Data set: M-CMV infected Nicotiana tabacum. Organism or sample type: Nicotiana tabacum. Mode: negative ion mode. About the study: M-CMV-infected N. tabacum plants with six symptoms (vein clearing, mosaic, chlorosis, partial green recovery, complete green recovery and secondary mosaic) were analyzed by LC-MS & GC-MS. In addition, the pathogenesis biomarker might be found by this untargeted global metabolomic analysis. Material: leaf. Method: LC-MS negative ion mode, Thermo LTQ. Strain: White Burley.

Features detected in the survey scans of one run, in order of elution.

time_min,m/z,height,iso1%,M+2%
5.61,352.5,9.0e3,-,-
5.61,328.7,5.8e3,-,-
5.62,883.3,1.2e4,-,-
5.62,678.7,9.0e3,-,-
5.63,281.4,1.8e5,20,-
5.63,885.2,2.8e4,-,-
5.63,648.8,2.2e4,-,-
5.63,254.6,1.6e4,-,-
5.63,908.1,1.4e4,-,-
5.63,677.4,9.4e3,-,-
5.64,862.2,3.1e4,-,-
5.64,661.8,1.2e4,-,-
5.64,895.3,6.7e3,-,-
5.64,638.0,6.3e3,-,-
5.64,513.3,1.8e4,-,-
5.64,348.5,1.0e4,-,-
5.64,443.4,8.9e3,-,-
5.64,263.3,7.6e3,-,-
5.65,349.2,2.2e4,27,-
5.65,667.7,7.4e3,-,-
5.65,379.2,7.2e3,-,-
5.66,864.3,6.2e3,34,-
5.66,219.2,1.0e5,15,2
5.66,379.7,2.8e4,-,-
5.66,396.8,1.2e4,-,-
5.67,336.5,2.3e5,26,4
5.67,411.2,2.7e4,-,-
5.67,397.3,2.1e4,-,-
5.67,909.1,9.6e3,-,-
5.67,299.5,7.5e3,-,-
5.68,411.9,1.4e5,20,4
5.68,398.0,7.7e4,31,-
5.68,380.0,2.7e4,27,-
5.68,848.3,2.0e4,-,-
5.68,679.7,6.1e3,-,-
5.68,907.5,8.9e3,-,-
5.69,659.8,1.8e4,-,-
5.69,392.8,7.5e3,-,-
5.70,759.7,3.6e4,-,-
5.70,269.5,2.4e4,22,-
